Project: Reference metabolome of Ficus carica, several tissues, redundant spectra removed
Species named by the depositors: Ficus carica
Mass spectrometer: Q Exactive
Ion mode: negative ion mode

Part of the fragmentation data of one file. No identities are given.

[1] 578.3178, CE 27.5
        mz  intensity
  225.0073         36
  164.9863         25
  152.9863         22
   94.9808         41
   80.9651        168
   79.9572         24
   71.0138         20
   61.9883       1000

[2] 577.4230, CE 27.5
        mz  intensity
  577.4237        435
  278.2206         55
  277.2171       1000
   59.0138         23

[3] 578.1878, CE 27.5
        mz  intensity
   61.9883       1000
   59.0137         27

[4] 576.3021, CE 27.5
        mz  intensity
   80.9651         24
   61.9883       1000

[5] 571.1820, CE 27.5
        mz  intensity
  571.1827         84
  367.1396         64
  289.1080         21
  203.1074         36
  203.0349        805
  179.1076         47
  161.0970         29
  160.0482         31
  159.0451       1000
  149.0607         87
  130.0424        200
  103.0552         44
   83.0138         28
   71.0138         27
   61.9883         20
   59.0138         83

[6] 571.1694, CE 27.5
        mz  intensity
   96.9601       1000
   79.9573         26
   59.0138         33

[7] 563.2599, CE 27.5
        mz  intensity
  563.2645         22
  505.3010         28
  482.2612         59
  481.2570       1000
  399.2611         21
  353.0636         28
  255.2312         39
  253.2168        171
  245.0429        350
  227.0319         42
  171.0064         86
  152.9958        521
   78.9591        390
   59.0137         27

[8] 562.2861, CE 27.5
        mz  intensity
   61.9883       1000

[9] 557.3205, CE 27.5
        mz  intensity
   61.9883       1000

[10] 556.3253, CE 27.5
        mz  intensity
  556.3250        591
  471.3476         75
   61.9883       1000

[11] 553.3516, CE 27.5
        mz  intensity
  553.3494        618
  480.3096         77
  472.3508        103
  471.3480       1000
  255.2330        351
   80.9652         92
   78.9589         33
   61.9882         30
   59.0139         59

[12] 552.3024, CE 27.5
        mz  intensity
   80.9652         23
   61.9883       1000

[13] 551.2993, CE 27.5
        mz  intensity
  463.2443       1000
  448.2310        600
  309.7909        380
  279.2339        437
  101.1315        427
   61.9880        553

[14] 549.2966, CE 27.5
        mz  intensity
   96.9601       1000
   79.9574         28
   59.0137         29

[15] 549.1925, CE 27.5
        mz  intensity
  549.1921       1000
  531.1823         34
  437.1994         68
  342.9984         36
  281.2475         93
  266.9372         38
  249.9315         31
  196.8947        512
  194.9158        242
  193.9077        460
  180.8992        104
  179.8922        431
  178.8842        158
  174.1389         29
  165.0187         57
  164.9961         41
  121.0295         83
  116.9284        225
  115.9207        399
  110.9853        160
  104.0770         27
   99.9259        271
   78.9591        916
   61.9882         72

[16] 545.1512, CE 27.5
        mz  intensity
  504.7330         22
  503.5856         21
  339.0876         48
  295.0976        290
  280.0732         27
  277.0885         21
  173.0608         75
  168.0378         22
  167.0350       1000
  159.0451         41
  152.0116        581
  149.0604         39
  135.0453        132
  123.0454        127
  121.0295         38
  108.0218        303
   96.9602        139
   71.0139         22
   59.0138         25

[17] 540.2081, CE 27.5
        mz  intensity
  327.1080        117
  195.0659        126
  165.0556        379
  164.0716       1000
  164.0484         53
  161.0452         28
  150.0322        145
  149.0244         93
  147.0452        419
   78.9589         35
   72.0091        120
   71.0136         20

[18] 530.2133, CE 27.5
        mz  intensity
  530.2131        157
  446.2401         29
  445.2359        387
  280.2362         41
  279.2321         39
  278.2204         23
  277.2171        680
  185.0222         36
  167.0116         96
  110.9855        107
   78.9590        141
   61.9883       1000
   59.0137         38

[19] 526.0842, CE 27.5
        mz  intensity
  464.0906         77
  463.0888       1000
  301.0348        426
  300.0277        879
  299.9939         44
  272.0305         39
  271.0251        461
  255.0301        219
  255.0091         22
  245.0448         27
  243.0296         86
  203.0352         80
  185.1691         25
  179.7838         22
  178.9987         47
  167.0352         38
  163.0042         25
  159.0451         84
  151.0033         98
  135.0454         31
  130.0416         26
  121.0301         22
  109.1310         22
   73.0295         20
   72.9927         36
   71.0135         23
   61.9884         45
   59.0138         40

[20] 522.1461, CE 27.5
        mz  intensity
   61.9883       1000
   59.0138         21

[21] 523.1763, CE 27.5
        mz  intensity
  523.1765       1000
  475.1552         30
  423.2522         30
  411.1841         65
  266.9360         39
  255.2324         99
  249.9333         47
  248.9271         39
  236.9263         23
  197.8945         20
  196.8947        470
  194.9156        242
  194.8787         27
  193.9076        490
  181.9078         25
  180.9004        129
  179.8921        386
  178.8841        189
  167.0115         17
  164.9953         27
  155.9516         26
  150.9802         19
  116.9285        182
  115.9207        313
  110.9852        145
   99.9258        193
   78.9590        841
   61.9883         46

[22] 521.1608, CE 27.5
        mz  intensity
  521.1614       1000
  503.1519        139
  421.2312         38
  409.1649         36
  266.9383         56
  255.2319         52
  250.9418        195
  249.9336         69
  248.9252         69
  236.9267         41
  197.8949         43
  196.8945        582
  194.9157        203
  194.8782         36
  193.9074        540
  191.9132         28
  185.0217         48
  180.8998        112
  179.8921        429
  178.8842        201
  134.0371         33
  116.9285        175
  115.9208        267
  110.9853        161
   99.9257        223
   78.9590        927
   71.0137         40
   61.9882         72

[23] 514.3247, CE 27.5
        mz  intensity
   61.9883       1000

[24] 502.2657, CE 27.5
        mz  intensity
   61.9883       1000

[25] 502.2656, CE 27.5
        mz  intensity
   61.9883       1000

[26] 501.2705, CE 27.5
        mz  intensity
   59.0138       1000

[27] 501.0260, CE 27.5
        mz  intensity
  360.0171         57
  359.0145        618
  343.0390         25
  218.0061         27
  217.0028       1000
  202.0270         25
  201.0253        347
  174.9924        234
  157.0359         37
   59.0137        828

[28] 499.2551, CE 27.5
        mz  intensity
   59.0138       1000

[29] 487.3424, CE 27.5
        mz  intensity
  487.3425       1000
  421.3097          5
  409.3114         11
  379.2993          5

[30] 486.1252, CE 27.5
        mz  intensity
   61.9883       1000

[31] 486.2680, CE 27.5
        mz  intensity
  486.2679        121
  338.2197         90
  337.2170       1000
  309.2210         24
  187.1123         23
  163.1127         31
  147.0813         20
   88.0404        554

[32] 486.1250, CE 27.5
        mz  intensity
   61.9883       1000
   59.0138         25

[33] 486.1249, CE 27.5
        mz  intensity
   61.9883       1000
   59.0138         36

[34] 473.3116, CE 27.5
        mz  intensity
  280.2364         80
  279.2327       1000
  205.1595         35
   61.9880         28
   59.0137         49

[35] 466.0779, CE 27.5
        mz  intensity
   69.5643         26
   61.9883       1000

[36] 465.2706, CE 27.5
        mz  intensity
  465.2682       1000
  447.2583         49
  405.2488         46
  303.0864         47
  285.0755         22
  259.1448         17
  243.0660         59
  203.0346         34
  201.0193         31
  175.0400         35
  173.0245         15
  161.0455         18
  159.0450         44
  152.0716         25
  113.0246         51
  101.0244        121
   99.0087         24
   89.0244         21
   87.0090         16
   85.0295         75
   83.0139         41
   75.0087        126
   73.0294         71
   72.9932         17
   71.0138        134
   61.9883         20
   59.0138        656
   57.0345         27

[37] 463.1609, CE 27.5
        mz  intensity
  301.0351         44
  300.0266         76
  271.0252         48
  255.0305         27
   71.0138         22
   61.9884         25
   59.0138       1000

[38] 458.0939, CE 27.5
        mz  intensity
   61.9883       1000
   59.0138         52

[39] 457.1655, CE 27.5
        mz  intensity
  457.1653        553
  230.0897         67
  229.0868        998
  227.0708         37
  206.0220        212
  174.0321        260
  162.0276         34
  161.0244       1000
  133.0298         46
  130.0424         27

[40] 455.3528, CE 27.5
        mz  intensity
  455.3527       1000
  407.3326          9

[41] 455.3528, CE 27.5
        mz  intensity
  455.3527       1000

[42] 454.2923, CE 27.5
        mz  intensity
   61.9883       1000

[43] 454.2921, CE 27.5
        mz  intensity
   61.9883       1000

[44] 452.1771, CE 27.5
        mz  intensity
  452.1820        334
  434.1726         44
  411.2008         25
  408.1912        121
  389.1805         32
  380.1622         20
  286.1279         28
  285.1241        372
  284.1150         23
  283.1085         60
  256.0848        138
  255.0761         28
  241.0617         29
  227.1289        314
  183.1392        110
  165.1284         32
  101.0245         22
   71.0139         35
   61.9883       1000
   59.0138        162

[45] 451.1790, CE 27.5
        mz  intensity
  172.9547         42
  116.9287         60
  116.9209         51
  115.9208       1000
  100.9336         35
   99.9258         62

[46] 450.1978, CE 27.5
        mz  intensity
  120.9966         38
   61.9883       1000
   59.0137         72

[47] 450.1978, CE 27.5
        mz  intensity
   61.9883       1000
   59.0138         24

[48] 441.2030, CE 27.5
        mz  intensity
  441.2025       1000
  385.1393         15
  384.1316         23
  381.2090         15
  350.1762         15
  348.1964         30
  333.1723         28
  297.0251         10
  294.1494         56
  278.1190         26
  255.1561         10
  254.1548        110
  238.1593         14
  209.9201         10
  196.1130         14
  101.0608         38
   96.9600         46
   79.9572         13

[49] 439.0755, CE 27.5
        mz  intensity
   96.9601       1000
   79.9573         21
   78.9590         57

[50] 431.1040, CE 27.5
        mz  intensity
  341.1086         34
  135.0449         25
  133.0141         60
   89.0244        168
   88.9881       1000
   71.0137         21
   60.9930        128
   59.0138         30

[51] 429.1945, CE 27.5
        mz  intensity
  429.1945         38
  172.9545         43
  116.9286         60
  116.9208         51
  115.9207       1000
  100.9336         61
   99.9258         52
